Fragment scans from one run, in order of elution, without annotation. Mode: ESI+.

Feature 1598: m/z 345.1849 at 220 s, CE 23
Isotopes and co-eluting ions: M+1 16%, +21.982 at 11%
  [88.978,44]
  [180.799,41]
  [228.963,100]

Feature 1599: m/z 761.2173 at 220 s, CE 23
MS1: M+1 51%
  [80.948,71]
  [105.070,51]
  [118.135,67]
  [133.086,63]
  [133.835,45]
  [202.089,100]
  [229.861,48]
  [300.062,72]
  [430.089,89]
  [431.089,83]
  [440.906,55]
  [504.111,69]
  [626.605,56]
  [743.550,57]

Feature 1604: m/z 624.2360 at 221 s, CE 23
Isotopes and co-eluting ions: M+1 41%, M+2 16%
  [158.107,83]
  [167.005,80]
  [176.994,89]
  [228.101,90]
  [228.966,100]
  [274.963,84]
  [329.756,92]
  [384.809,95]

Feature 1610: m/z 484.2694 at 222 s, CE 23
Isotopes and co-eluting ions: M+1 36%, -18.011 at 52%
  [94.072,30]
  [132.135,27]
  [149.128,25]
  [162.107,29]
  [194.015,26]
  [202.089,60]
  [220.791,28]
  [228.970,32]
  [245.884,27]
  [360.758,31]
  [447.130,28]
  [453.045,25]
  [484.274,100]

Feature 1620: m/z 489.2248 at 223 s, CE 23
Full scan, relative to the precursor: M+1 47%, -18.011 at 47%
  [89.973,6]
  [96.082,5]
  [99.945,5]
  [102.051,5]
  [112.913,5]
  [197.149,7]
  [325.797,6]
  [418.995,7]
  [489.225,100]

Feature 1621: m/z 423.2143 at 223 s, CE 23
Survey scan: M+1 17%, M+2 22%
  [51.073,5]
  [88.978,7]
  [140.115,5]
  [156.175,6]
  [228.969,7]
  [294.218,6]
  [423.214,100]

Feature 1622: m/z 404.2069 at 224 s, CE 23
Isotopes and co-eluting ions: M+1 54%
  [87.053,38]
  [99.924,49]
  [122.890,47]
  [141.981,45]
  [228.963,100]
  [383.993,48]

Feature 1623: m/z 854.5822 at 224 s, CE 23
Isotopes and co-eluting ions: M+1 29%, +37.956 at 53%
  [133.086,87]
  [147.893,45]
  [177.113,69]
  [202.089,88]
  [223.921,50]
  [228.957,100]
  [228.971,94]
  [245.016,47]
  [332.185,44]
  [351.195,45]
  [433.155,44]
  [445.026,48]
  [470.767,46]
  [559.773,48]
  [589.035,49]
  [624.349,58]
  [711.187,56]
  [722.185,51]

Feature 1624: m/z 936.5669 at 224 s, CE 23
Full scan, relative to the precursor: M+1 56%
  [133.086,100]
  [155.030,71]
  [224.280,69]
  [371.164,71]
  [612.911,86]
  [632.227,77]
  [776.894,83]
  [805.527,73]
  [921.355,83]

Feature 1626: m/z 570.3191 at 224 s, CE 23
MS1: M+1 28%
  [61.032,4]
  [71.908,5]
  [104.851,4]
  [113.077,4]
  [121.067,4]
  [184.073,100]
  [202.089,10]
  [228.961,5]
  [278.166,5]
  [455.663,5]
  [556.045,4]
  [570.320,8]

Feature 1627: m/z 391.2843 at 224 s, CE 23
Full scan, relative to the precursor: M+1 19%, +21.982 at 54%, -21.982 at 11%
  [54.543,77]
  [56.788,100]
  [56.866,79]
  [73.271,69]
  [79.247,72]
  [79.671,68]
  [86.621,79]
  [91.971,98]
  [119.384,78]
  [125.817,77]
  [165.258,82]
  [190.543,72]
  [228.965,96]
  [236.620,79]
  [280.733,78]

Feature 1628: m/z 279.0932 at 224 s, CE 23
  [65.895,5]
  [79.078,5]
  [199.793,6]
  [210.128,6]
  [279.093,100]

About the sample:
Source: Homo sapiens
MS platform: Thermo Orbitrap Exploris 240
Run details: material: cultured fibroblast cells; time: 24 hours post infection; treatment: HCMV infection (TB40/E-GFP); strain: HFF-hTERT fibroblasts; sample source: Primary human fibroblast cells (HFF)
Title: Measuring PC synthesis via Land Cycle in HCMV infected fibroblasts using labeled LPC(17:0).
